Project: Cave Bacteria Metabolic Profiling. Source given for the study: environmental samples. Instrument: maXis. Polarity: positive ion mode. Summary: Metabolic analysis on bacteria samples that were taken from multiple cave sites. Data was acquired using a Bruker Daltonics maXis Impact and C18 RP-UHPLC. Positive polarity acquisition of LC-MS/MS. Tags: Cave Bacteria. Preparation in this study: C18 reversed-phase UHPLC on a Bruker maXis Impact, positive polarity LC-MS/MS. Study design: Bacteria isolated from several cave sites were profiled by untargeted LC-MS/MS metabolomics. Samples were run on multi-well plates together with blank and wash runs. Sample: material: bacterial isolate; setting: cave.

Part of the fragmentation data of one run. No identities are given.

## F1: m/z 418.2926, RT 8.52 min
Large, 25-100%: 418.292. Small, 0-25%: 110.021; 130.071; 135.046; 151.948; 179.133; 199.007; 208.997; 211.008; 236.129; 244.155; 249.107; 272.118; 303.146; 306.170; 345.328; 377.100; 416.231.

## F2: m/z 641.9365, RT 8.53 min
Large, 25-100%: 641.938. Small, 0-25%: 117.093; 157.124; 165.094; 209.149; 224.023; 252.882; 254.110; 282.819; 329.215; 331.213; 504.332; 505.338; 526.660; 553.447; 563.384; 570.984; 630.438.

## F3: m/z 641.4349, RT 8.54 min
Large, 25-100%: 641.437. Small, 0-25%: 102.102; 111.118; 115.080; 184.888; 186.122; 197.117; 335.212; 346.792; 389.253; 447.299; 447.483; 448.293; 503.314; 504.323; 505.345; 561.362; 563.375.

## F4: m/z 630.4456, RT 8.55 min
Large, 25-100%: 117.090; 175.134; 233.178; 313.199; 331.213; 371.242; 389.252; 447.292; 448.300; 505.339; 563.375; 619.402; 621.411. Small, 0-25%: 115.075; 255.162; 332.213; 390.253; 506.331.

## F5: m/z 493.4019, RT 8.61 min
Large, 25-100%: 116.071; 184.890. Small, 0-25%: 117.076; 140.039; 154.079; 174.042; 195.965; 203.941; 218.203; 238.114; 240.084; 268.149; 289.179; 310.982; 350.340; 378.314; 439.835; 491.497.

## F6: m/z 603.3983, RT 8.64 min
Large, 25-100%: 409.273; 521.395; 543.377; 544.379; 603.398. Small, 0-25%: 172.097; 193.090; 223.142; 223.191; 237.149; 269.154; 325.213; 335.268; 408.207; 431.259; 437.334; 491.280; 522.400.

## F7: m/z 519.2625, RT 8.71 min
Large, 25-100%: 519.261. Small, 0-25%: 133.087; 168.070; 172.096; 248.128; 251.048; 252.048; 266.134; 267.140; 301.145; 303.175; 363.173; 364.172; 405.233; 406.243; 419.231; 516.332; 517.363.

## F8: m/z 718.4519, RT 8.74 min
Large, 25-100%: 718.452. Small, 0-25%: 260.161; 288.160; 334.165; 484.264; 486.280; 519.263; 520.268; 546.307; 547.307; 577.524; 578.524; 598.407; 606.326; 658.434; 659.436; 715.452; 716.435.

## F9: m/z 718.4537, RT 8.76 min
Large, 25-100%: 658.431; 718.453. Small, 0-25%: 288.158; 306.173; 334.168; 374.160; 434.172; 486.284; 519.267; 546.306; 547.313; 598.410; 606.322; 607.331; 659.437; 660.437; 715.458; 716.441.

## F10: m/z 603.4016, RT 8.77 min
Large, 25-100%: 603.402. Small, 0-25%: 223.144; 246.152; 274.143; 290.136; 307.204; 325.211; 347.194; 361.209; 362.206; 389.207; 409.271; 431.257; 491.274; 521.400; 522.400; 543.377; 544.393.

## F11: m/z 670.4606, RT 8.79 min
Large, 25-100%: 670.458. Small, 0-25%: 117.092; 271.218; 332.189; 343.204; 344.202; 347.197; 361.215; 389.252; 421.258; 440.320; 447.294; 497.422; 505.338; 506.347; 555.343; 667.403; 667.452.

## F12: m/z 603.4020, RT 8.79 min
Large, 25-100%: 325.213; 543.379; 603.402. Small, 0-25%: 223.146; 234.152; 251.140; 269.150; 274.146; 305.146; 306.202; 307.207; 334.129; 335.200; 361.215; 409.275; 521.388; 545.382; 600.412.

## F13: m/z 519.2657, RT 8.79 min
Large, 25-100%: 363.177; 519.265. Small, 0-25%: 163.116; 219.168; 220.094; 251.049; 279.155; 306.126; 307.109; 308.118; 321.166; 362.191; 516.337; 516.446; 517.228; 517.295; 517.375; 517.416.

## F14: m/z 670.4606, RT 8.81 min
Large, 25-100%: 670.461. Small, 0-25%: 172.101; 175.134; 186.123; 233.177; 291.213; 313.196; 331.215; 343.204; 361.214; 389.253; 421.254; 447.298; 448.296; 505.348; 506.341; 563.384; 621.429.

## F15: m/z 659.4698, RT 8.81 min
Large, 25-100%: 117.093; 175.133; 331.211; 389.254; 390.259; 447.297; 448.298; 505.340; 506.343; 519.268; 561.362; 563.383; 564.389; 621.423. Small, 0-25%: 99.081; 157.126; 313.200; 445.283.

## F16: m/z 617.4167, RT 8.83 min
Large, 25-100%: 172.102; 211.058; 293.177; 333.139; 334.134; 391.260; 446.259; 505.295; 617.422. Small, 0-25%: 228.092; 229.038; 254.105; 273.121; 445.279; 476.033; 535.419; 559.390; 615.343.

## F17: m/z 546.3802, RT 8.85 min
Large, 25-100%: 434.254; 544.370; 546.383. Small, 0-25%: 159.092; 177.088; 184.891; 200.019; 264.181; 276.165; 284.817; 311.048; 322.134; 322.169; 360.322; 403.408; 432.241; 435.263; 543.371.

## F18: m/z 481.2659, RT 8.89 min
Large, 25-100%: 481.265. Small, 0-25%: 77.921; 97.064; 116.071; 177.111; 184.892; 185.897; 208.136; 231.209; 235.097; 243.135; 249.163; 255.097; 341.781; 367.212; 387.255; 478.068; 478.341.

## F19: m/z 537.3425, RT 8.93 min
Large, 25-100%: 172.096; 363.168; 497.279; 498.284; 535.329; 537.343. Small, 0-25%: 158.083; 209.115; 213.078; 236.130; 237.113; 254.137; 256.262; 269.153; 278.148; 299.090; 423.191; 520.405.

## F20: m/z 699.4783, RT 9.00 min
Large, 25-100%: 699.476. Small, 0-25%: 164.008; 175.134; 184.888; 185.887; 242.152; 284.809; 317.130; 359.254; 447.293; 454.298; 505.335; 524.436; 621.414; 640.443; 655.731; 669.485; 679.466.

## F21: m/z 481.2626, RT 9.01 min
Large, 25-100%: 481.262. Small, 0-25%: 99.093; 105.071; 127.151; 142.940; 172.095; 180.072; 184.884; 203.059; 213.086; 218.920; 261.231; 293.110; 321.278; 343.287; 346.281; 478.353; 479.263.

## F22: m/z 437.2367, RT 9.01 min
Large, 25-100%: 437.234. Small, 0-25%: 90.977; 99.040; 134.059; 148.171; 151.080; 172.100; 177.984; 179.033; 186.895; 198.071; 249.265; 272.977; 280.217; 353.165; 363.182; 392.217; 435.306.

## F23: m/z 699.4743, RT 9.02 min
Large, 25-100%: 699.476. Small, 0-25%: 87.045; 108.094; 117.089; 157.131; 172.106; 226.101; 233.170; 242.916; 334.176; 371.237; 389.250; 429.282; 447.293; 505.332; 563.383; 564.396; 697.649.

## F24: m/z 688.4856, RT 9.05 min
Large, 25-100%: 101.098; 117.092; 157.121; 175.135; 186.124; 234.173; 313.199; 331.207; 389.250; 447.292; 503.316; 505.333; 506.333; 521.262; 563.377; 621.417; 662.460; 679.457.

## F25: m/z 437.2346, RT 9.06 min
Large, 25-100%: 437.235. Small, 0-25%: 96.090; 135.046; 154.128; 162.895; 175.068; 186.104; 189.129; 197.129; 214.119; 242.288; 265.333; 373.348; 405.271; 417.315; 434.210; 435.209; 435.268.

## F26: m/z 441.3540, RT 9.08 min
Large, 25-100%: 441.354. Small, 0-25%: 91.057; 109.026; 111.120; 135.117; 151.086; 164.053; 172.135; 184.890; 197.104; 203.053; 203.110; 230.111; 265.155; 383.265; 384.184; 402.224; 438.509.

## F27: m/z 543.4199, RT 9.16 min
Large, 25-100%: 543.420. Small, 0-25%: 89.059; 95.088; 110.058; 137.133; 139.076; 156.060; 172.097; 183.071; 185.081; 193.122; 240.197; 253.947; 258.133; 284.814; 370.254; 434.257; 482.388.

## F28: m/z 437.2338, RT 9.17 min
Large, 25-100%: 437.233. Small, 0-25%: 123.111; 139.997; 149.023; 153.089; 172.100; 174.944; 181.100; 184.888; 212.094; 245.223; 249.221; 252.873; 268.167; 386.392; 393.307; 419.338; 435.218.

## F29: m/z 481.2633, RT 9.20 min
Large, 25-100%: 481.263. Small, 0-25%: 87.058; 147.125; 172.100; 177.089; 205.082; 225.148; 227.160; 238.031; 254.101; 330.239; 400.937; 401.224; 461.359; 478.354; 479.248; 479.292; 479.449.

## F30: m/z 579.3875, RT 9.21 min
Large, 25-100%: 577.368; 579.386. Small, 0-25%: 109.103; 110.104; 119.086; 135.079; 162.904; 172.094; 184.888; 211.102; 239.240; 353.115; 355.138; 386.271; 459.205; 465.245; 466.256; 467.259.

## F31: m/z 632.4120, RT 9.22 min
Large, 25-100%: 461.276; 572.378; 632.409. Small, 0-25%: 88.002; 229.157; 266.138; 284.814; 293.173; 294.171; 300.055; 305.165; 308.151; 415.301; 460.264; 465.313; 520.286; 629.457; 630.393.

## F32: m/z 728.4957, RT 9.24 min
Large, 25-100%: 728.497. Small, 0-25%: 117.091; 233.177; 252.138; 371.240; 389.251; 447.292; 503.309; 563.364; 578.961; 590.932; 649.504; 650.484; 671.464; 672.965; 679.461; 725.442; 726.515.

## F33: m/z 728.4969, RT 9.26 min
Large, 25-100%: 728.496. Small, 0-25%: 87.043; 117.092; 172.105; 175.129; 223.098; 234.173; 279.103; 337.177; 389.249; 390.250; 447.295; 457.307; 563.502; 621.417; 680.456; 691.233; 726.483.

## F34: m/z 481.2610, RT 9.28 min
Large, 25-100%: 481.261. Small, 0-25%: 93.069; 95.084; 101.060; 108.047; 144.102; 155.085; 158.095; 163.120; 172.096; 180.189; 184.891; 188.089; 196.908; 223.136; 254.100; 265.825; 420.286.

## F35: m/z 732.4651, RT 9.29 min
Large, 25-100%: 306.170; 672.445; 728.494; 728.999; 729.496; 732.465. Small, 0-25%: 242.151; 260.163; 261.164; 288.157; 560.318; 620.346; 671.457; 673.448; 728.564; 730.005; 730.449; 730.502.

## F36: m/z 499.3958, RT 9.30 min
Large, 25-100%: 499.397. Small, 0-25%: 81.072; 132.036; 146.932; 147.115; 165.086; 172.098; 184.894; 190.112; 191.146; 191.908; 209.137; 246.130; 266.101; 381.030; 385.197; 497.268; 497.375.

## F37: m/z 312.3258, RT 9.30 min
Large, 25-100%: 312.325. Small, 0-25%: 95.092; 98.987; 101.079; 109.100; 116.131; 121.108; 130.122; 142.015; 145.046; 156.012; 191.138; 223.124; 231.135; 269.118; 288.871; 295.172; 310.311.

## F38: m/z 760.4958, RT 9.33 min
Large, 25-100%: 760.496. Small, 0-25%: 172.098; 287.177; 331.302; 336.180; 362.153; 476.217; 482.311; 588.348; 589.206; 589.349; 644.426; 648.369; 698.465; 700.475; 701.480; 757.488; 758.484.

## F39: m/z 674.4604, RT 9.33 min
Large, 25-100%: 672.443; 674.458. Small, 0-25%: 172.094; 235.097; 292.159; 308.160; 343.203; 433.195; 450.212; 505.274; 535.470; 560.319; 562.331; 563.338; 569.423; 616.430; 617.398; 671.452.

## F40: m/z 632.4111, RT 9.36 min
Large, 25-100%: 205.124; 221.147; 248.125; 266.137; 293.171; 294.176; 319.187; 325.165; 477.328; 632.412. Small, 0-25%: 182.054; 207.132; 249.130; 284.152; 417.300; 491.339; 520.290; 630.416.

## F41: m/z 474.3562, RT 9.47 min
Large, 25-100%: 362.226; 363.171; 474.353. Small, 0-25%: 100.051; 125.059; 147.116; 153.054; 156.067; 172.096; 251.050; 251.120; 305.121; 307.108; 308.118; 363.231; 429.370; 471.342; 472.382.

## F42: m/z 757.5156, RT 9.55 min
Large, 25-100%: 757.516. Small, 0-25%: 99.081; 117.091; 172.103; 178.050; 186.121; 191.903; 192.918; 217.108; 242.845; 389.253; 447.285; 505.338; 561.343; 563.365; 753.426; 755.449; 755.512.

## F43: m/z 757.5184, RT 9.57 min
Large, 25-100%: 757.515. Small, 0-25%: 85.066; 117.093; 184.891; 288.165; 359.050; 361.151; 389.245; 445.279; 447.294; 454.269; 505.332; 546.657; 564.375; 621.418; 649.464; 754.469; 755.462.

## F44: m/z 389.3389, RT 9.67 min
Large, 25-100%: 149.024. Small, 0-25%: 70.956; 93.042; 107.090; 133.034; 149.060; 150.029; 181.100; 184.887; 203.101; 203.152; 249.121; 252.135; 277.200; 341.202; 343.303; 387.238; 389.339.

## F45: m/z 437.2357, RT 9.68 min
Large, 25-100%: 437.235. Small, 0-25%: 79.053; 124.121; 125.064; 145.101; 149.024; 151.042; 155.888; 172.097; 174.099; 184.887; 204.114; 233.231; 280.240; 345.315; 420.168; 435.217; 435.302.

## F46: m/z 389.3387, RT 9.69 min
Large, 25-100%: 149.023. Small, 0-25%: 109.101; 117.079; 135.120; 145.099; 149.059; 163.150; 167.035; 173.164; 178.175; 185.102; 199.073; 223.103; 346.054; 387.233; 387.264; 387.323; 389.340.

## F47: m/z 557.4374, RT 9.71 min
Large, 25-100%: 557.438. Small, 0-25%: 83.016; 104.053; 123.082; 154.091; 192.082; 227.022; 236.128; 240.083; 262.942; 263.168; 276.114; 355.139; 394.282; 437.908; 448.264; 453.333; 498.367.

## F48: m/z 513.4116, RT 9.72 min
Large, 25-100%: 513.412. Small, 0-25%: 155.146; 163.908; 178.135; 187.855; 205.191; 247.082; 257.271; 259.088; 261.179; 269.167; 302.131; 315.202; 345.202; 397.204; 443.265; 444.810; 465.376.

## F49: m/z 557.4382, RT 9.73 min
Large, 25-100%: 557.435. Small, 0-25%: 93.075; 108.088; 123.120; 173.098; 186.115; 206.112; 208.134; 284.810; 303.037; 345.304; 440.299; 483.321; 489.397; 498.369; 500.369; 515.398; 555.404.

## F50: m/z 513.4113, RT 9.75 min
Large, 25-100%: 513.411. Small, 0-25%: 93.069; 123.043; 165.166; 172.094; 200.095; 274.915; 275.109; 277.154; 307.877; 344.219; 391.838; 414.454; 472.349; 482.866; 507.104; 510.505; 511.411.

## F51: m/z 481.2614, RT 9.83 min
Large, 25-100%: 481.261. Small, 0-25%: 88.058; 134.919; 138.051; 146.063; 162.093; 172.096; 184.897; 240.937; 254.096; 291.149; 313.099; 343.224; 439.128; 445.394; 461.388; 479.245; 479.357.

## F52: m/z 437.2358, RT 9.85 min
Large, 25-100%: 437.234. Small, 0-25%: 51.035; 93.071; 95.084; 96.086; 99.045; 109.101; 151.078; 167.040; 183.173; 237.059; 239.142; 250.131; 268.114; 328.262; 371.250; 413.269; 435.220.

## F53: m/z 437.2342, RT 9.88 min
Large, 25-100%: 437.234. Small, 0-25%: 87.046; 95.087; 107.083; 109.117; 133.098; 149.022; 167.031; 167.187; 170.168; 180.007; 184.119; 184.888; 197.154; 267.051; 267.113; 419.392; 420.400.

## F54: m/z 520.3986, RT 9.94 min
Large, 25-100%: 250.144; 251.143; 520.394. Small, 0-25%: 91.061; 107.087; 149.097; 163.111; 172.095; 188.113; 232.138; 255.120; 260.136; 278.139; 279.163; 377.333; 408.272; 473.311; 518.391.

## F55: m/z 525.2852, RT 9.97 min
Large, 25-100%: 525.286. Small, 0-25%: 113.096; 171.999; 173.101; 186.033; 190.911; 192.032; 199.112; 219.051; 291.196; 322.072; 359.199; 405.186; 407.145; 409.161; 495.852; 523.268; 523.331.

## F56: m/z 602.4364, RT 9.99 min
Large, 25-100%: 602.436. Small, 0-25%: 132.103; 148.980; 161.062; 185.045; 186.111; 191.111; 233.128; 247.207; 322.168; 376.284; 378.184; 433.176; 437.243; 488.299; 490.313; 491.309; 600.427.

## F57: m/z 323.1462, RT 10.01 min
Large, 25-100%: 227.983; 230.001; 245.998; 251.125; 260.010; 278.020; 290.021; 308.032; 323.146. Small, 0-25%: 119.086; 123.122; 172.095; 179.110; 220.183; 248.013; 279.030; 283.223; 309.035.

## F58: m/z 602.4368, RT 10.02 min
Large, 25-100%: 602.440. Small, 0-25%: 124.079; 148.984; 151.078; 171.049; 177.089; 183.112; 237.077; 276.149; 373.091; 437.236; 475.322; 481.256; 488.284; 490.312; 546.372; 547.252; 600.418.

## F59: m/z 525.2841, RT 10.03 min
Large, 25-100%: 525.288. Small, 0-25%: 90.979; 109.105; 144.167; 173.096; 190.901; 190.935; 234.188; 254.238; 268.135; 293.172; 324.177; 341.161; 400.889; 407.367; 433.142; 446.805; 477.331.

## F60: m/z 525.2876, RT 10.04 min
Large, 25-100%: 525.287. Small, 0-25%: 101.060; 135.116; 165.129; 173.101; 190.049; 190.903; 193.083; 235.153; 238.156; 259.130; 269.011; 433.262; 471.084; 482.168; 496.821; 522.315; 523.591.

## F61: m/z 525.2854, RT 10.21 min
Large, 25-100%: 525.285. Small, 0-25%: 137.136; 144.059; 144.102; 148.982; 190.900; 191.182; 192.190; 255.171; 257.109; 262.195; 327.104; 359.136; 436.321; 437.293; 523.276; 523.364; 523.398.

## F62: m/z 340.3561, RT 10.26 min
Large, 25-100%: 340.355. Small, 0-25%: 77.040; 88.077; 95.084; 102.091; 103.102; 121.102; 128.063; 135.123; 151.010; 156.094; 190.117; 200.132; 200.199; 281.723; 284.292; 298.308; 338.405.

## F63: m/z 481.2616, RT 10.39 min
Large, 25-100%: 481.260. Small, 0-25%: 102.949; 109.100; 123.118; 138.014; 149.135; 153.059; 163.150; 172.096; 275.822; 379.263; 381.333; 434.409; 437.181; 451.460; 468.762; 479.265; 479.305.

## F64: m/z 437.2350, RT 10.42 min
Large, 25-100%: 437.236. Small, 0-25%: 95.086; 99.043; 101.060; 113.098; 143.988; 208.121; 227.100; 233.112; 252.865; 262.121; 269.119; 282.163; 317.154; 338.179; 372.438; 419.190; 435.212.

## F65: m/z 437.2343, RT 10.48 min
Large, 25-100%: 437.234. Small, 0-25%: 100.081; 139.076; 158.085; 167.139; 172.095; 186.110; 243.207; 268.117; 269.106; 279.213; 289.114; 329.171; 347.294; 367.262; 412.268; 418.405; 435.225.

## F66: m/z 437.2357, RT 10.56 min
Large, 25-100%: 437.235. Small, 0-25%: 87.044; 149.023; 152.150; 165.055; 172.100; 180.183; 185.007; 186.115; 202.105; 208.103; 243.207; 371.219; 391.240; 434.353; 435.163; 435.206; 435.314.

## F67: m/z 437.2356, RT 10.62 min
Large, 25-100%: 437.236. Small, 0-25%: 87.043; 109.103; 150.144; 159.091; 168.137; 172.097; 203.884; 211.111; 213.132; 219.178; 271.134; 278.848; 306.132; 361.026; 373.183; 389.356; 435.226.

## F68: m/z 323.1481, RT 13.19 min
Large, 25-100%: 172.095; 251.124; 260.011; 278.025; 290.022; 308.033; 323.148. Small, 0-25%: 51.049; 86.063; 116.971; 164.859; 193.087; 215.892; 220.875; 230.984; 233.899; 254.102; 261.895.

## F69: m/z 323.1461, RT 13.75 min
Large, 25-100%: 172.096; 248.014; 251.128; 278.020; 290.021; 308.031; 323.146. Small, 0-25%: 87.044; 156.012; 173.102; 186.109; 210.882; 233.904; 238.879; 243.879; 252.122; 260.011; 261.003.
